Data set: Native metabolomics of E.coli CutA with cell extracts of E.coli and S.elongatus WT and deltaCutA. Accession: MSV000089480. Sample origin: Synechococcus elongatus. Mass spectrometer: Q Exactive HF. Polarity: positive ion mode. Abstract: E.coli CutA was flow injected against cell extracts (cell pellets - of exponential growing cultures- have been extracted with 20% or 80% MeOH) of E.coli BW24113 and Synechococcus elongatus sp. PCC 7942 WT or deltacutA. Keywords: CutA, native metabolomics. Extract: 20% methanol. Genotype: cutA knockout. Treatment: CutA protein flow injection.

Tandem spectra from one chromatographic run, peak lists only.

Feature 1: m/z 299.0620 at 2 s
#mass/charge RA
82.960 13
89.109 13
91.058 31
125.026 12
259.898 15
268.996 49
283.052 27
285.028 100
299.060 34

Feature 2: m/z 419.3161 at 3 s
#mass/charge RA
57.071 47
71.086 100
77.068 4
85.102 45
117.932 4
149.024 84
224.259 10
237.847 6
368.686 6

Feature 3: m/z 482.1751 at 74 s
#mass/charge RA
90.056 4
125.046 4
137.046 27
141.065 5
152.057 4
154.073 39
182.067 7
214.094 100
220.260 5

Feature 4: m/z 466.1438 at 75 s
#mass/charge RA
86.036 16
137.046 100
156.041 6
198.063 31

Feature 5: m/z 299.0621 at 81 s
#mass/charge RA
79.937 3
91.058 6
117.036 3
130.115 3
152.032 5
170.079 23
224.800 4
266.999 4
281.052 5
283.030 22
285.028 7
299.062 100

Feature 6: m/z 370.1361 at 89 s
#mass/charge RA
165.065 49
208.083 100
220.083 44
224.800 10
370.135 14

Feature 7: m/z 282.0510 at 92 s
#mass/charge RA
56.050 32
57.054 14
73.048 31
84.045 66
85.048 36
91.058 46
104.054 13
106.049 69
107.053 32
135.028 31
136.031 39
152.054 37
153.057 32
224.802 12
266.022 12
266.999 12
268.000 100
282.052 33

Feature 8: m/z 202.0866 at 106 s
#mass/charge RA
146.060 12
158.060 4
159.067 4
184.076 5
196.932 9
200.071 16
202.088 100

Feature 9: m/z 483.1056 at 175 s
#mass/charge RA
101.022 4
221.746 7
221.771 7
239.009 5
257.019 5
261.030 9
262.204 3
277.024 5
279.041 77
280.822 3
281.055 10
295.035 3
297.051 100
302.056 10
320.067 5
483.103 24

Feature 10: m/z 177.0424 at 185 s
#mass/charge RA
56.966 14
59.050 5
131.002 6
131.085 3
132.020 4
140.024 8
149.013 18
149.029 100
153.858 3
158.035 51
159.117 4
165.040 5
167.023 8
177.041 4

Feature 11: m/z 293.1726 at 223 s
#mass/charge RA
57.071 11
74.097 100
220.083 28

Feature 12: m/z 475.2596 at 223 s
#mass/charge RA
84.081 34
132.084 100
141.894 5
150.070 6
218.179 43
303.340 8
439.016 6

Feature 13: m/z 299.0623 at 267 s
#mass/charge RA
91.058 6
138.046 4
222.082 15
267.000 8
283.028 24
285.030 8
289.326 5
299.062 100

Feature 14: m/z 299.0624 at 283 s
#mass/charge RA
66.035 4
73.048 4
90.891 3
91.058 4
220.227 13
266.994 4
281.050 5
283.030 22
285.029 5
299.062 100

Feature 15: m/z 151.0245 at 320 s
#mass/charge RA
95.086 54
109.065 31
128.020 67
151.024 100

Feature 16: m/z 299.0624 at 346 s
#mass/charge RA
79.873 4
91.059 6
132.039 5
150.857 5
220.214 11
220.238 9
281.052 8
283.029 24
285.028 11
299.062 100

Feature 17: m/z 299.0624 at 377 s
#mass/charge RA
53.984 5
70.952 5
73.047 5
122.023 5
220.235 15
283.030 22
285.030 6
299.062 100

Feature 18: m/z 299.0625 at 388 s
#mass/charge RA
86.912 6
220.225 24
283.030 23
285.030 9
299.062 100

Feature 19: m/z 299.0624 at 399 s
#mass/charge RA
52.997 5
78.011 5
177.038 6
222.903 10
281.050 8
283.030 19
285.032 6
299.062 100

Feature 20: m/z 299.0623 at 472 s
#mass/charge RA
57.068 6
86.003 6
220.209 17
220.234 11
283.031 22
285.030 13
299.062 100

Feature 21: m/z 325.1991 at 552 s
#mass/charge RA
108.081 4
220.053 19
281.172 11
301.375 4
303.331 7
325.199 100

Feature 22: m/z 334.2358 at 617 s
#mass/charge RA
124.938 6
219.992 13
220.019 14
303.348 7
312.235 6
334.236 100

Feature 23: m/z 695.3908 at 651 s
#mass/charge RA
222.534 13
235.345 5
309.204 65
409.176 100
526.609 5

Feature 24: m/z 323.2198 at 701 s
#mass/charge RA
71.984 5
219.808 14
219.834 10
303.329 7
323.219 100

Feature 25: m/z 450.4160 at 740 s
#mass/charge RA
57.071 10
73.076 5
74.097 100
164.053 5
186.028 5
218.910 32
287.354 6
303.306 6

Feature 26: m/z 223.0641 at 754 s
#mass/charge RA
91.058 50
109.137 35
178.132 36
223.064 100

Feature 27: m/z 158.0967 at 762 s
#mass/charge RA
72.081 11
74.060 2
90.895 2
113.060 10
158.097 100

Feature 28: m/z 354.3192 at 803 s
#mass/charge RA
57.071 12
61.011 73
62.990 10
71.086 19
75.027 25
77.006 29
79.022 84
93.037 75
95.017 100
107.053 18
117.073 73
118.032 9
121.069 10
131.089 59
135.084 15
147.084 11
313.292 16
331.304 12

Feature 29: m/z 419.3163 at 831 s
#mass/charge RA
51.008 7
57.071 48
71.086 100
85.102 42
112.842 7
149.024 80
303.328 11

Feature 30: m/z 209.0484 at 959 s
#mass/charge RA
50.598 47
55.647 42
58.812 44
68.566 40
100.975 41
108.689 53
209.048 100

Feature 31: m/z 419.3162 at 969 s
#mass/charge RA
54.059 5
57.071 50
71.086 100
80.903 4
85.102 49
149.024 78
303.327 8
308.197 6

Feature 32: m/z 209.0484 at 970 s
#mass/charge RA
76.987 22
125.082 100
209.047 82

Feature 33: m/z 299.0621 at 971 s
#mass/charge RA
59.032 14
73.048 20
91.058 28
121.119 16
127.156 15
183.111 15
206.979 17
220.236 60
268.997 39
284.333 16
285.029 71
299.062 100

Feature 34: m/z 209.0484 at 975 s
#mass/charge RA
125.083 100
209.048 51

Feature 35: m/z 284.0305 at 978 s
#mass/charge RA
70.879 22
73.048 23
91.058 46
92.045 19
102.026 19
107.989 27
111.883 21
164.008 20
267.998 21
269.978 100
270.003 34

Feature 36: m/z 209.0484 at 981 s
#mass/charge RA
86.870 15
123.888 16
125.082 100
141.950 16
209.048 41

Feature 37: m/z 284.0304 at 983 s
#mass/charge RA
86.004 25
91.058 45
104.022 25
267.995 30
269.978 100
270.000 93
271.952 29

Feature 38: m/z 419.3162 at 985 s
#mass/charge RA
57.071 57
71.086 100
85.102 59
149.023 88
303.321 8
405.820 6

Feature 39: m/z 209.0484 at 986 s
#mass/charge RA
125.082 100
194.235 27
209.048 76

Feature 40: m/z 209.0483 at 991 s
#mass/charge RA
60.975 17
113.973 16
125.082 100
209.048 50

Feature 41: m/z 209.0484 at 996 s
#mass/charge RA
91.059 19
101.981 19
125.082 100
209.048 34

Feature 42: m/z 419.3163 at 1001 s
#mass/charge RA
57.071 55
71.086 100
75.904 6
77.893 6
85.102 50
149.024 81
219.046 5
389.335 5
393.475 5

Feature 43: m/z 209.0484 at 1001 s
#mass/charge RA
82.097 23
125.082 100
209.048 67

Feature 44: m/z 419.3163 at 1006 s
#mass/charge RA
57.071 52
71.086 100
80.105 4
85.102 55
124.866 5
149.024 90
187.159 4
243.748 5
303.319 7
405.328 6

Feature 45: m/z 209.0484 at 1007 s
#mass/charge RA
63.964 34
64.009 34
125.083 98
150.912 43
167.093 40
209.048 100

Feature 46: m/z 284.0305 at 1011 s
#mass/charge RA
91.058 53
91.082 23
93.117 25
152.848 25
214.786 23
231.259 22
269.978 100
270.003 51

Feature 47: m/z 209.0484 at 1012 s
#mass/charge RA
62.740 38
115.221 41
125.082 100
209.048 75

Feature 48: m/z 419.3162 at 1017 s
#mass/charge RA
57.071 55
71.086 100
85.102 55
149.024 91
211.966 5
303.333 7
371.724 5

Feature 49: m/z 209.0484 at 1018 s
#mass/charge RA
110.064 69
125.083 100
143.864 64
192.955 64
203.938 87
209.048 78

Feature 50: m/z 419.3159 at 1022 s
#mass/charge RA
57.071 51
71.086 99
85.102 58
149.024 100
208.129 5
303.320 7

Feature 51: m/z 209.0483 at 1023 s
#mass/charge RA
57.901 15
125.083 100
167.093 21
209.049 59

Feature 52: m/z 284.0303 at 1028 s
#mass/charge RA
73.047 19
83.017 11
91.058 23
93.055 14
269.973 100

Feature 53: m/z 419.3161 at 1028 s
#mass/charge RA
52.930 5
57.071 55
62.928 5
71.086 100
85.102 48
131.154 4
149.024 97
160.809 5

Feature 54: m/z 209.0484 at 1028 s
#mass/charge RA
63.952 15
125.082 100
167.093 20
209.048 48

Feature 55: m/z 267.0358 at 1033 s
#mass/charge RA
73.048 46
91.058 100
114.074 6
201.146 5
224.773 12
227.022 10
229.001 24
247.015 8
252.984 21
265.020 9

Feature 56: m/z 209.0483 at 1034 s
#mass/charge RA
61.897 19
125.082 77
207.034 23
209.048 100

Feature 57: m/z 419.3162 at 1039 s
#mass/charge RA
57.071 59
58.930 5
65.908 5
68.936 5
71.086 100
81.999 5
84.046 6
85.102 49
149.024 95
220.898 19

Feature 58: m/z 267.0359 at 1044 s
#mass/charge RA
73.047 63
91.058 100
99.896 7
114.074 8
130.077 7
173.073 8
227.021 8
229.002 27
247.012 12
252.984 23
265.020 13

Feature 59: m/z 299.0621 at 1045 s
#mass/charge RA
81.056 9
91.058 13
129.914 11
268.996 25
283.053 11
285.028 100
299.062 41

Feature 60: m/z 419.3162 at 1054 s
#mass/charge RA
57.071 50
71.086 100
85.102 47
138.833 5
149.024 79
159.009 5
303.713 5
